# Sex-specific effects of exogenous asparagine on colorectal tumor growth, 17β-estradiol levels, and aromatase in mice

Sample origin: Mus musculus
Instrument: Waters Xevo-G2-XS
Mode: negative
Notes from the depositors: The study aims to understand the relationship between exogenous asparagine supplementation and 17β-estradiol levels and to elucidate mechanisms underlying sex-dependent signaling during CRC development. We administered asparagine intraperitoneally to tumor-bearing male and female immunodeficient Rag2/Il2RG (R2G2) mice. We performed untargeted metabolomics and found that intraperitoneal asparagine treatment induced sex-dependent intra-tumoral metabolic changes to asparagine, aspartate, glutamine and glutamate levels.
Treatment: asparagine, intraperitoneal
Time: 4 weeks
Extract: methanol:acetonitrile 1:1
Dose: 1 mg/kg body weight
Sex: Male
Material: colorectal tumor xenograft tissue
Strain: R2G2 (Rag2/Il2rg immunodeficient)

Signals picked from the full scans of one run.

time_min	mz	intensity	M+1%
0.60	293.210	4.0e4	18
0.61	434.236	2.1e4	-
0.61	150.000	2.8e5	7
0.61	121.028	4.7e4	8
0.61	393.373	4.4e4	25
0.61	391.357	2.2e4	24
0.61	395.387	2.1e4	26
0.61	241.214	1.6e4	-
0.62	365.342	1.3e5	20
0.62	367.357	8.4e4	21
0.62	363.326	3.2e4	25
0.62	267.195	2.0e4	-
0.62	410.236	1.9e4	25
0.62	269.210	1.6e5	21
0.62	337.311	1.5e5	18
0.62	335.295	7.1e4	19
0.62	751.526	5.5e4	38
0.62	339.324	5.5e4	19
0.62	333.276	4.8e4	16
0.62	749.510	3.9e4	42
0.62	747.495	3.4e4	44
0.62	359.294	3.3e4	23
0.62	355.263	3.0e4	23
0.62	312.982	2.8e4	13
0.62	357.278	2.2e4	26
0.63	331.263	8.7e5	17
0.63	723.495	1.9e5	34
0.63	388.253	1.5e5	17
0.63	137.023	1.0e5	-
0.63	390.268	9.2e4	-
0.63	753.540	4.0e4	39
0.63	311.293	3.9e4	14
0.63	93.033	2.6e4	-
0.63	755.556	2.1e4	38
0.63	815.533	1.5e4	-
0.63	309.280	5.8e5	15
0.63	727.527	5.8e5	34
0.63	725.513	5.1e5	32
0.63	386.235	4.7e4	18
0.63	701.781	3.5e4	-
0.63	635.508	1.7e4	-
0.63	657.503	1.4e4	42
0.64	701.510	1.2e6	32
0.64	305.246	1.2e6	9
0.64	699.498	1.1e6	34
0.64	329.246	7.9e5	14
0.64	673.482	5.2e5	30
0.64	307.264	2.9e5	11
0.64	304.553	1.8e5	-
0.64	405.011	1.2e5	16
0.64	607.472	9.2e4	36
0.64	305.561	7.2e4	-
0.64	697.481	5.5e4	39
0.64	671.463	4.9e4	36
0.64	307.583	3.9e4	-
0.64	306.521	2.9e4	-
0.64	840.742	2.5e4	51
0.64	306.645	2.3e4	-
0.64	299.199	1.9e4	21
0.64	633.486	1.8e4	39
0.64	835.559	1.7e4	49
0.64	303.236	7.1e6	-
0.64	362.237	2.6e5	14
0.64	259.242	9.1e4	18
0.64	303.728	5.8e4	-
0.64	631.470	4.3e4	42
0.64	655.470	2.3e4	50
0.65	281.251	5.4e6	23
0.65	327.233	4.4e6	26
0.65	304.235	3.0e6	-
0.65	303.549	2.3e5	-
0.65	281.553	2.0e5	-
0.65	301.215	1.7e5	17
0.65	327.558	7.7e4	32
0.65	283.567	6.9e4	-
0.65	647.463	5.5e4	34
0.65	360.219	2.2e4	22
0.65	864.741	1.8e4	60
0.65	645.447	1.8e4	37
0.65	563.502	1.3e4	43
0.65	280.235	1.7e6	-
0.65	279.403	3.4e5	-
0.65	193.088	2.8e5	8
0.65	279.537	1.9e5	-
0.65	200.012	1.2e5	6
0.65	283.432	1.1e5	-
0.65	280.541	7.3e4	-
0.65	282.557	6.9e4	-
0.65	267.231	2.8e4	18
0.65	561.487	1.8e4	39
0.66	635.520	1.5e4	-
0.66	255.232	4.3e6	23
0.66	277.217	4.0e5	15
0.66	255.520	1.2e5	25
0.67	253.215	1.9e6	15
0.67	256.398	9.8e4	-
0.67	211.035	7.0e4	-
0.67	253.502	3.8e4	-
0.67	483.251	3.7e4	25
0.67	459.249	2.6e4	24
0.67	461.265	2.2e4	-
0.67	334.202	1.5e4	-
0.67	507.250	1.4e4	31
0.67	241.214	4.7e4	16
0.67	185.117	4.2e4	11
0.67	267.111	2.5e4	20
0.67	251.199	2.3e4	19
0.67	230.057	1.6e4	-
0.68	230.054	1.5e4	-
0.68	297.053	2.0e4	15
0.69	225.186	1.2e5	14
0.69	228.204	9.4e4	-
0.69	914.637	2.9e4	48
0.69	916.650	2.1e4	44
0.70	865.502	1.6e6	41
0.70	869.529	1.1e5	31
0.70	865.802	3.4e4	-
0.70	228.043	3.1e4	-
0.70	888.922	2.2e4	-
0.70	888.622	1.3e6	38
0.70	886.605	8.6e5	40
0.70	841.501	3.2e5	44
0.70	843.516	2.8e5	36
0.70	223.168	1.4e5	13
0.70	884.589	3.2e4	46
0.71	845.530	1.8e5	37
0.71	860.590	1.0e5	40
0.71	847.545	7.9e4	38
0.71	862.603	5.6e4	35
0.71	199.170	1.6e6	11
0.71	266.031	6.8e4	-
0.71	820.034	4.1e4	-
0.71	861.591	3.2e4	-
0.71	832.558	2.3e4	-
0.71	400.178	1.8e4	25
0.71	834.572	1.4e4	-
0.72	819.516	4.1e6	54
0.72	817.500	2.2e6	47
0.72	795.518	1.2e6	33
0.72	797.530	8.5e5	34
0.72	819.805	1.2e5	-
0.72	197.155	1.0e5	11
0.72	817.790	4.9e4	-
0.72	815.485	2.4e4	42
0.72	827.577	1.7e4	45
0.72	806.543	1.5e4	-
0.72	277.180	2.0e6	15
0.72	793.499	9.0e5	38
0.72	799.548	5.9e5	33
0.72	791.486	3.6e5	36
0.72	801.560	3.0e5	-
0.72	778.797	7.5e4	-
0.72	277.480	4.1e4	-
0.72	772.165	3.1e4	-
0.72	775.360	3.0e4	-
0.72	773.178	2.3e4	-
0.72	765.470	2.0e4	-
0.72	193.994	2.0e4	14
0.72	205.158	2.0e4	16
0.72	221.005	1.7e4	-
0.72	396.003	1.4e4	43
0.73	773.534	5.5e6	55
0.73	771.518	3.9e6	46
0.73	745.504	2.6e6	34
0.73	778.516	2.5e6	34
0.73	769.502	1.5e6	39
0.73	743.489	4.8e5	32
0.73	773.815	2.5e5	12
0.73	771.800	1.6e5	7
0.73	774.037	1.0e5	41
0.73	767.484	9.9e4	-
0.73	745.778	8.4e4	-
0.73	772.022	6.7e4	21
0.73	774.183	5.7e4	-
0.73	775.194	5.2e4	-
0.73	485.339	4.7e4	29
0.73	769.782	4.3e4	-
0.73	745.995	3.0e4	-
0.73	776.520	1.1e6	-
0.73	717.472	1.6e5	33
0.73	269.210	4.5e4	-
0.73	431.291	3.9e4	-
0.73	457.307	2.9e4	26
0.74	403.262	6.4e5	16
0.74	202.061	3.3e4	-
0.74	429.275	3.2e4	-
0.74	806.560	2.6e4	-
0.74	369.299	2.1e4	-
0.74	234.062	2.0e4	28
0.74	805.557	1.5e4	-
0.74	254.011	1.4e4	-
0.74	375.231	2.2e6	15
0.74	401.246	9.0e5	15
0.74	751.509	3.2e5	73
0.74	764.542	2.7e5	-
0.74	754.537	2.2e5	39
0.74	756.548	1.0e5	-
0.74	297.242	9.1e4	17
0.74	319.226	7.4e4	21
0.74	299.257	5.6e4	19
